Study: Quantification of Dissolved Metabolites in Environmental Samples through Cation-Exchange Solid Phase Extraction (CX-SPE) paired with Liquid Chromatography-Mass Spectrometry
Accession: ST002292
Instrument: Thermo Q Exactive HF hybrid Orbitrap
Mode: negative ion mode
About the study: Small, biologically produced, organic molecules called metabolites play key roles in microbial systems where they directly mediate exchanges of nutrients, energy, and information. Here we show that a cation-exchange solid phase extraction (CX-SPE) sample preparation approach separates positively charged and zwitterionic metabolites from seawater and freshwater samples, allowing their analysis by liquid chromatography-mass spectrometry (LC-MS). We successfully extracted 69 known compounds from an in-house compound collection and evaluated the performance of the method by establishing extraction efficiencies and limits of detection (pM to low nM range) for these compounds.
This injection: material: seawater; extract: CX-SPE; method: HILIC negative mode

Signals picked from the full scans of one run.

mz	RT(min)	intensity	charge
167.053	2.20	1.1e5	-
159.044	2.20	1.1e5	-
174.970	2.20	7.6e4	-
169.086	2.22	2.5e5	-
221.045	2.22	8.3e4	-
205.108	2.22	6.3e4	-
180.103	2.22	4.3e4	-
225.161	2.23	2.5e5	-
224.014	2.23	1.5e5	-
115.039	2.23	1.2e5	-
92.021	2.23	1.1e5	-
229.050	2.23	9.8e4	-
385.094	2.23	9.2e4	-
199.061	2.23	8.6e4	-
220.062	2.23	5.9e4	-
205.050	2.23	5.4e4	-
227.212	2.23	5.3e4	-
227.057	2.23	5.3e4	-
134.059	2.23	4.9e4	-
326.188	2.23	4.7e4	-
185.082	2.25	2.4e5	-
127.039	2.25	2.3e5	-
161.081	2.25	2.3e5	-
166.080	2.25	2.0e5	-
127.075	2.25	1.8e5	-
119.049	2.25	1.5e5	-
141.055	2.25	1.4e5	-
113.023	2.25	1.3e5	-
185.045	2.25	1.3e5	-
200.129	2.25	1.2e5	-
337.990	2.25	1.2e5	-
168.093	2.25	1.1e5	-
155.071	2.25	9.8e4	-
217.108	2.25	8.8e4	-
153.981	2.25	7.6e4	-
139.092	2.25	7.2e4	-
261.135	2.25	7.0e4	-
61.027	2.25	6.9e4	-
61.017	2.25	6.6e4	-
155.035	2.25	6.5e4	-
179.071	2.25	6.4e4	-
205.025	2.25	5.9e4	-
108.044	2.25	5.8e4	-
96.044	2.25	5.8e4	-
116.071	2.25	5.6e4	-
103.039	2.25	5.5e4	-
147.056	2.25	5.2e4	-
144.045	2.25	5.1e4	-
80.916	2.25	4.7e4	-
172.097	2.25	4.5e4	-
242.104	2.25	4.4e4	-
78.918	2.25	4.4e4	-
93.045	2.25	3.6e4	-
203.056	2.25	3.5e4	-
186.078	2.27	2.5e5	-
131.070	2.27	2.4e5	-
122.035	2.27	2.1e5	-
65.997	2.27	2.1e5	-
126.904	2.27	1.9e5	-
97.065	2.27	1.9e5	-
241.145	2.27	1.7e5	-
235.025	2.27	1.7e5	-
172.040	2.27	1.7e5	-
123.044	2.27	1.6e5	-
175.062	2.27	1.6e5	-
201.077	2.27	1.4e5	-
83.049	2.27	1.2e5	-
192.066	2.27	1.0e5	-
150.055	2.27	1.0e5	-
119.024	2.27	1.0e5	-
113.060	2.27	9.9e4	-
202.073	2.27	9.7e4	-
228.089	2.27	9.0e4	-
215.092	2.27	8.3e4	-
125.060	2.27	8.2e4	-
231.087	2.27	8.1e4	-
175.097	2.27	7.2e4	-
126.055	2.27	7.1e4	-
95.060	2.27	7.0e4	-
152.046	2.27	7.0e4	-
214.001	2.27	6.8e4	-
122.071	2.27	6.0e4	-
178.062	2.27	5.5e4	-
230.105	2.27	5.2e4	-
84.044	2.27	5.1e4	-
165.040	2.27	4.9e4	-
171.029	2.27	4.9e4	-
140.046	2.27	4.6e4	-
169.123	2.27	4.3e4	-
153.055	2.27	4.3e4	-
214.109	2.27	3.5e4	-
66.009	2.28	2.4e5	-
189.077	2.28	1.7e5	-
312.171	2.28	1.7e5	-
108.019	2.28	1.4e5	-
170.082	2.28	1.3e5	-
76.987	2.28	1.0e5	-
84.019	2.28	7.6e4	-
243.088	2.28	6.4e4	-
96.969	2.28	5.8e4	-
182.046	2.28	5.7e4	-
123.019	2.28	4.7e4	-
159.030	2.28	4.4e4	-
94.004	2.28	4.0e4	-
125.071	2.28	3.7e4	-
96.959	2.30	1.8e5	-
143.034	2.30	1.4e5	-
188.035	2.30	7.5e4	-
420.170	2.30	6.4e4	-
227.129	2.31	1.1e5	-
156.066	2.31	8.5e4	-
421.170	2.31	5.3e4	-
76.003	2.31	5.0e4	-
178.054	2.31	4.8e4	-
503.208	2.31	3.9e4	-
167.053	2.33	1.5e5	-
228.070	2.33	4.8e4	-
88.987	2.33	4.2e4	-
87.019	2.33	4.0e4	-
419.187	2.35	4.2e4	-
393.009	2.35	4.0e4	-
122.967	2.36	1.5e5	-
151.006	2.36	7.9e4	-
139.975	2.36	4.0e4	-
310.130	2.36	3.5e4	-
160.051	2.38	9.8e4	-
212.018	2.38	7.4e4	-
133.991	2.38	5.9e4	-
102.055	2.39	1.0e5	-
241.072	2.39	3.5e4	-
61.005	2.41	5.4e4	-
227.104	2.41	5.2e4	-
183.004	2.41	4.7e4	-
158.035	2.41	4.6e4	-
114.935	2.42	1.9e5	-
93.008	2.42	1.8e5	-
141.000	2.42	1.7e5	-
156.996	2.42	1.5e5	-
379.138	2.42	5.4e4	-
200.057	2.42	5.3e4	-
138.030	2.42	5.3e4	-
191.057	2.42	5.3e4	-
211.073	2.42	5.2e4	-
255.100	2.42	4.2e4	-
112.014	2.42	3.9e4	-
229.084	2.42	3.8e4	-
176.094	2.42	3.7e4	-
87.019	2.44	4.2e4	-
90.009	2.45	2.5e5	-
238.072	2.45	7.0e4	-
170.060	2.45	3.9e4	-
378.146	2.47	7.2e4	-
236.905	2.47	6.2e4	-
208.043	2.47	3.7e4	-
195.926	2.48	7.4e4	-
61.010	2.52	5.1e4	-
116.958	2.52	3.8e4	-
269.103	2.52	3.6e4	-
632.257	2.53	3.8e4	-
167.053	2.55	1.4e5	-
109.941	2.55	3.9e4	-
66.009	2.58	2.4e5	-
108.019	2.58	1.9e5	-
76.987	2.58	1.4e5	-
69.008	2.58	1.2e5	-
104.024	2.58	6.3e4	-
61.017	2.58	6.1e4	-
101.035	2.58	5.6e4	-
140.046	2.58	5.5e4	-
120.019	2.58	5.3e4	-
114.935	2.59	2.6e5	-
188.939	2.59	7.6e4	-
138.030	2.59	4.7e4	-
150.030	2.59	4.5e4	-
158.986	2.59	4.0e4	-
200.057	2.59	3.4e4	-
146.965	2.61	8.5e4	-
212.019	2.61	7.8e4	-
119.034	2.61	7.8e4	-
196.065	2.64	9.5e4	-
94.004	2.64	3.8e4	-
257.240	2.64	3.4e4	-
135.970	2.66	3.5e4	-
227.057	2.69	5.4e4	-
265.157	2.69	4.1e4	-
185.082	2.70	1.1e5	-
85.065	2.70	6.4e4	-
61.005	2.70	4.7e4	-
94.962	2.70	3.9e4	-
124.001	2.70	3.6e4	-
122.967	2.72	1.6e5	-
122.035	2.72	1.5e5	-
113.060	2.72	9.0e4	-
389.814	2.72	7.4e4	-
110.939	2.72	4.8e4	-
166.093	2.72	4.1e4	-
227.195	2.73	5.8e4	-
82.960	2.73	3.9e4	-
235.954	2.75	7.1e4	-
100.003	2.77	5.3e4	-
